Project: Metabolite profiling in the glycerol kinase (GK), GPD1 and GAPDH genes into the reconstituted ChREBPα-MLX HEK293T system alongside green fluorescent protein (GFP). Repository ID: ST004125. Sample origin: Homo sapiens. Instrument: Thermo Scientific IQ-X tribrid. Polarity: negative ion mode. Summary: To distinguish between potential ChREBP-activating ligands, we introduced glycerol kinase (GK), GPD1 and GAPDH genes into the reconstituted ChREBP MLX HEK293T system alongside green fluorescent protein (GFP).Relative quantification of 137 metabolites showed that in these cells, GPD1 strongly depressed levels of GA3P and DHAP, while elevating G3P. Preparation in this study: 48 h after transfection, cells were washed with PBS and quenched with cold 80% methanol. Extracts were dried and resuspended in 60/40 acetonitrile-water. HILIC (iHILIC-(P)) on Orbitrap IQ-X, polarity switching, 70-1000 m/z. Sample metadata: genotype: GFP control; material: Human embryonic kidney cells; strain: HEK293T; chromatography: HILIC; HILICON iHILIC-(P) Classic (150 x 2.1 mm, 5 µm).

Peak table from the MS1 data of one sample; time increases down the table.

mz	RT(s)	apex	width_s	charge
218.113	171	6.0e4	11	1
445.199	171	5.2e4	14	1
395.163	171	5.1e4	9	1
256.059	171	4.8e4	23	1
218.090	171	4.2e4	12	-
240.085	171	3.6e4	17	1
219.102	171	3.3e4	9	-
409.128	171	2.8e4	15	1
465.198	171	2.5e4	26	-
344.130	171	2.0e4	8	-
138.056	171	1.6e4	9	-
166.024	171	1.5e4	14	-
394.166	171	1.3e4	9	-
400.054	171	1.2e4	22	-
468.198	172	2.4e4	23	1
319.054	172	2.4e4	26	-
321.080	172	1.8e4	23	-
155.035	172	1.6e4	12	-
367.131	172	1.5e4	8	-
196.028	174	6.7e4	17	-
322.077	174	6.5e4	20	1
266.084	174	4.5e4	9	-
303.080	174	2.6e4	24	-
265.087	174	1.3e4	8	-
215.837	174	1.2e4	14	-
409.182	174	1.2e4	12	-
146.966	175	4.0e4	15	-
346.015	175	3.0e4	11	-
165.041	175	2.0e4	12	-
162.940	175	1.8e4	14	-
316.739	177	2.7e4	11	-
275.049	177	1.4e4	18	-
231.068	177	1.3e4	23	-
318.737	180	1.2e4	12	-
227.067	186	6.5e4	11	1
111.020	189	1.1e5	9	-
281.089	191	1.2e4	15	-
186.049	195	2.1e4	30	-
179.035	195	1.5e4	7	-
257.077	198	1.6e4	12	-
101.061	200	7.8e4	19	-
76.970	200	6.0e4	15	-
219.101	200	1.2e4	43	-
437.213	202	1.3e5	29	1
186.055	202	1.4e4	21	-
316.120	208	1.5e5	43	1
189.046	210	8.1e4	54	-
249.062	210	2.3e4	15	-
186.036	211	1.3e4	13	-
212.007	214	7.3e4	6	-
315.124	214	4.1e4	44	-
434.214	214	3.5e4	35	1
89.016	214	3.2e4	29	-
250.995	214	3.1e4	6	-
422.112	214	2.8e4	18	-
89.042	214	1.4e4	42	-
89.033	216	5.3e4	12	-
475.169	216	3.8e4	31	-
459.195	216	3.4e4	29	-
88.802	216	2.9e4	42	-
89.010	216	2.6e4	7	-
447.138	216	2.3e4	18	-
448.108	216	1.4e4	7	-
310.115	216	1.3e4	9	-
187.031	219	5.0e4	28	-
279.068	220	1.7e4	53	-
925.742	220	1.6e4	53	-
431.163	220	1.5e4	19	-
163.040	220	1.4e4	29	-
255.088	221	2.0e4	13	-
188.049	221	1.8e4	22	-
287.093	223	2.2e4	61	-
192.998	223	1.4e4	59	-
115.021	224	7.1e4	57	-
188.920	224	1.6e4	29	-
342.833	224	1.4e4	41	-
71.014	226	1.4e5	23	-
288.089	226	6.9e4	61	1
89.247	226	3.6e4	42	-
169.062	226	3.3e4	26	-
114.024	226	2.0e4	54	-
300.111	226	1.8e4	25	-
187.051	227	5.0e4	56	-
187.055	227	2.2e4	22	-
187.046	229	1.2e5	54	-
212.007	229	6.9e4	10	2
223.008	229	4.8e4	25	-
223.016	229	2.0e4	22	-
222.011	230	3.3e4	28	-
270.975	230	2.2e4	17	-
201.038	230	2.2e4	12	-
71.014	232	1.5e5	4	-
298.989	232	3.4e4	31	-
92.032	232	2.6e4	29	-
72.993	232	1.3e4	17	-
116.035	233	1.6e5	6	-
74.025	233	1.4e5	7	-
144.066	233	4.5e4	6	-
142.051	233	4.3e4	7	-
87.045	233	3.4e4	9	-
178.018	233	2.8e4	6	-
259.119	233	2.3e4	6	-
100.040	233	1.4e4	13	-
217.052	235	1.8e5	4	-
152.002	235	1.8e5	4	-
452.170	235	1.5e5	7	1
258.079	235	1.2e5	4	-
196.072	235	1.0e5	4	-
172.061	235	8.7e4	6	-
133.050	235	7.3e4	9	-
344.146	235	7.2e4	6	-
189.076	235	6.7e4	4	-
288.119	235	6.5e4	4	-
215.128	235	5.9e4	6	-
305.117	235	4.6e4	6	-
130.051	235	3.8e4	6	-
149.045	235	3.8e4	4	-
144.030	235	3.8e4	6	-
163.061	235	3.3e4	9	-
270.146	235	2.8e4	4	-
326.081	235	2.6e4	4	-
117.056	235	2.3e4	22	-
203.092	235	2.3e4	6	-
179.035	235	2.0e4	4	-
339.101	235	1.5e4	4	-
274.111	235	1.4e4	6	-
202.072	235	1.3e4	7	-
236.092	235	1.2e4	6	-
287.106	235	1.2e4	6	-
162.023	236	1.3e5	6	-
189.057	236	1.2e5	9	-
139.051	236	4.7e4	6	-
112.040	236	3.9e4	27	-
222.044	236	2.6e4	6	-
159.030	236	2.3e4	6	-
147.043	236	2.0e4	6	-
327.167	236	2.0e4	10	-
244.130	236	1.9e4	7	-
300.120	236	1.3e4	7	-
134.047	237	7.4e4	13	1
293.098	237	6.9e4	5	-
87.045	237	6.3e4	6	-
420.198	237	6.1e4	12	1
131.009	237	5.6e4	5	-
331.054	237	5.0e4	6	-
187.072	237	3.1e4	9	-
315.080	237	2.9e4	6	-
184.001	237	2.9e4	7	-
283.264	237	1.8e4	87	-
168.027	237	1.3e4	6	-
131.035	237	1.2e4	7	-
235.039	239	1.1e5	7	1
91.040	239	1.0e5	8	-
155.009	241	1.8e5	6	1
229.082	241	1.5e5	8	1
175.061	241	1.5e5	14	1
111.020	241	1.3e5	8	-
206.082	241	7.4e4	8	1
76.970	241	6.9e4	12	-
266.103	241	4.9e4	8	1
282.134	241	4.0e4	9	1
318.130	241	2.8e4	9	-
257.066	241	2.7e4	9	-
159.066	241	1.8e4	12	-
185.056	241	1.7e4	12	-
193.071	241	1.6e4	11	-
239.140	241	1.4e4	18	-
117.036	241	1.4e4	11	-
247.093	241	1.3e4	11	-
151.007	241	1.3e4	8	-
215.103	241	1.2e4	28	-
116.017	242	4.2e4	11	-
160.007	242	2.2e4	9	-
146.028	242	1.9e4	12	-
251.059	242	1.6e4	9	-
248.150	242	1.4e4	8	-
343.096	242	1.4e4	8	-
292.140	244	2.1e5	9	1
172.098	244	7.9e4	9	1
116.959	244	3.2e4	17	-
309.112	244	2.4e4	9	-
145.014	244	1.5e4	9	-
194.905	244	1.5e4	9	-
185.082	245	5.1e4	9	1
418.138	245	2.0e4	6	-
274.075	245	1.9e4	9	-
124.994	245	1.9e4	8	-
258.109	245	1.3e4	8	-
112.985	247	1.4e5	64	-
275.047	247	5.0e4	8	-
259.073	247	3.2e4	8	-
172.991	247	1.8e4	6	-
369.060	247	1.8e4	6	-
201.088	247	1.2e4	6	-
564.222	248	2.3e4	13	1
174.077	248	2.2e4	8	-
79.957	248	2.0e4	11	-
243.062	248	1.9e4	11	-
467.181	248	1.6e4	8	-
513.145	250	1.6e5	21	1
481.160	250	4.5e4	10	1
251.078	250	2.6e4	10	-
89.034	250	1.5e4	10	-
215.056	250	1.4e4	17	-
497.171	251	8.9e4	19	1
448.179	253	4.4e4	21	1
483.176	253	2.6e4	7	-
164.057	253	1.6e4	12	-
295.033	254	1.8e5	9	1
87.009	254	1.5e5	10	-
265.147	254	1.3e5	9	1
279.059	254	1.2e5	9	1
227.960	254	9.9e4	10	-
84.045	254	9.6e4	6	-
404.089	254	8.6e4	15	1
388.115	254	6.1e4	12	1
85.004	254	5.6e4	7	-
339.122	254	4.9e4	9	-
80.965	254	4.9e4	7	-
71.014	254	4.6e4	10	-
128.419	254	4.6e4	7	-
127.652	254	4.5e4	7	-
237.102	254	4.3e4	13	-
530.238	254	3.5e4	16	1
96.009	254	3.4e4	52	-
73.029	254	3.4e4	10	-
96.977	254	2.9e4	16	-
330.130	254	2.8e4	24	-
372.104	254	2.5e4	10	-
515.143	254	2.4e4	13	1
568.228	254	2.2e4	13	-
137.940	254	2.2e4	27	-
101.061	254	2.2e4	13	-
374.120	254	2.0e4	7	-
110.025	254	1.9e4	9	-
140.071	254	1.8e4	15	-
317.044	254	1.7e4	6	-
79.957	254	1.6e4	7	-
279.068	254	1.6e4	9	-
157.123	254	1.5e4	78	-
116.928	254	1.4e4	12	-
99.009	254	1.4e4	13	-
103.999	254	1.4e4	7	-
228.960	254	1.4e4	7	-
100.004	254	1.4e4	10	-
88.803	254	1.3e4	10	-
77.969	254	1.2e4	10	-
226.083	256	2.1e5	7	1
464.182	256	1.1e5	6	1
114.056	256	8.7e4	62	-
88.040	256	6.2e4	13	-
247.093	256	6.1e4	7	-
135.945	256	5.4e4	31	-
224.093	256	5.4e4	7	-
95.980	256	4.9e4	18	-
150.017	256	4.6e4	36	-
328.045	256	3.9e4	7	-
485.191	256	3.6e4	7	-
103.015	256	2.8e4	7	-
355.127	256	2.7e4	12	-
170.997	256	2.5e4	26	-
147.066	256	2.1e4	15	-
78.959	256	2.0e4	9	-
85.029	256	1.9e4	13	-
93.034	256	1.5e4	10	-
140.046	256	1.4e4	59	-
84.009	256	1.4e4	7	-
176.002	257	7.9e4	7	-
253.050	257	7.0e4	7	-
165.991	257	6.1e4	36	-
291.102	257	1.5e4	6	-
238.108	257	1.3e4	13	-
186.045	259	1.3e5	12	1
119.035	259	6.4e4	7	-
208.028	259	4.4e4	6	-
217.052	259	2.3e4	15	-
296.100	259	1.3e4	10	-
202.108	259	1.2e4	21	-
322.114	260	1.9e5	7	1
173.082	260	5.0e4	7	-
560.212	260	4.2e4	7	1
360.071	261	1.5e4	7	-
159.066	261	1.5e4	12	-
199.072	263	7.6e4	9	-
493.137	263	2.6e4	6	-
196.073	263	2.4e4	9	-
218.080	263	1.9e4	7	-
75.009	264	1.1e5	4	-
243.067	264	2.1e4	9	-
229.051	264	1.3e4	6	-
301.085	266	1.2e5	7	1
84.045	266	1.2e5	10	-
72.045	266	9.5e4	9	-
244.063	266	7.7e4	9	1
230.047	266	5.3e4	6	-
300.088	266	3.0e4	7	-
313.044	266	2.6e4	10	-
422.100	266	2.5e4	9	-
297.070	266	2.0e4	10	-
406.126	266	1.5e4	9	-
70.030	266	1.3e4	9	-
184.002	266	1.3e4	9	-
173.057	267	5.0e4	9	-
304.084	269	6.9e4	7	1
201.113	269	2.4e4	22	-
277.122	269	1.7e4	12	-
192.066	270	7.0e4	9	-
692.321	270	6.8e4	12	1
73.029	270	4.6e4	12	-
72.009	270	3.9e4	7	-
193.071	270	3.8e4	10	-
144.103	270	2.0e4	10	-
96.977	270	1.9e4	13	-
307.084	270	1.9e4	7	-
129.019	270	1.5e4	30	-
113.024	270	1.5e4	16	-
321.109	270	1.3e4	6	-
128.041	272	1.8e5	12	-
128.030	272	1.0e5	18	-
139.051	272	6.8e4	7	-
271.959	272	5.2e4	7	-
165.068	272	4.1e4	9	-
218.103	273	1.5e5	13	1
297.009	273	1.3e5	19	1
190.072	273	5.8e4	10	1
273.957	273	5.8e4	7	-
247.063	273	4.2e4	12	-
185.057	273	3.4e4	7	-
266.998	273	3.3e4	7	-
169.062	273	1.5e4	7	-
207.961	273	1.4e4	12	-
227.970	275	4.4e4	22	-
140.919	275	3.9e4	15	-
142.917	275	3.8e4	13	-
268.996	275	3.5e4	7	-
283.068	275	2.5e4	9	-
425.171	275	1.4e4	9	-
209.959	275	1.4e4	10	-
186.045	276	1.7e5	6	1
212.007	276	6.6e4	6	-
298.990	276	1.5e4	7	-
225.972	278	4.1e4	21	-
113.061	279	1.5e4	10	-
282.993	281	9.5e4	8	1
89.021	281	3.2e4	6	-
185.022	281	1.3e4	9	-
173.057	282	1.0e5	9	1
441.165	282	7.0e4	9	1
310.096	282	2.8e4	9	-
135.066	282	1.9e4	9	-
157.025	284	1.0e5	9	-
113.036	284	4.5e4	11	-
176.072	284	2.7e4	9	-
255.233	285	3.8e4	107	1
275.047	285	3.0e4	29	-
155.046	285	2.9e4	11	-
147.045	285	1.9e4	8	-
515.678	285	1.2e4	12	-
121.029	287	3.3e4	86	-
259.073	287	1.7e4	32	-
76.970	288	1.3e5	14	-
116.959	288	4.9e4	34	-
121.041	288	1.7e4	59	-
166.054	290	8.0e4	40	1
140.996	290	4.5e4	41	-
514.672	290	2.9e4	11	2
278.124	290	1.5e4	12	-
212.075	290	1.2e4	41	-
501.664	291	3.4e4	11	2
254.698	291	2.8e4	14	-
126.905	293	1.1e5	27	-
270.812	293	4.0e4	78	-
165.019	293	2.8e4	77	-
170.997	293	2.6e4	15	-
184.002	295	1.6e4	21	-
217.088	298	1.7e4	18	-
94.982	298	1.5e4	55	-
166.018	298	1.4e4	11	-
146.056	298	1.3e4	21	-
487.649	299	4.7e4	8	2
158.082	301	1.4e5	9	1
389.125	301	7.2e4	8	1
131.084	301	3.7e4	11	-
171.066	301	3.0e4	20	-
276.089	301	1.3e4	11	-
101.024	302	8.4e4	11	1
76.970	302	7.9e4	17	-
225.024	302	2.8e4	8	-
152.023	302	2.4e4	11	-
71.014	302	2.2e4	11	-
295.807	302	1.9e4	78	-
108.020	302	1.7e4	12	-
344.067	302	1.5e4	9	-
187.042	304	1.2e5	6	1
146.052	304	5.1e4	20	-
267.073	304	4.3e4	9	1
298.079	304	3.4e4	12	1
221.012	304	3.3e4	8	-
186.045	304	2.7e4	6	-
146.055	304	1.9e4	23	-
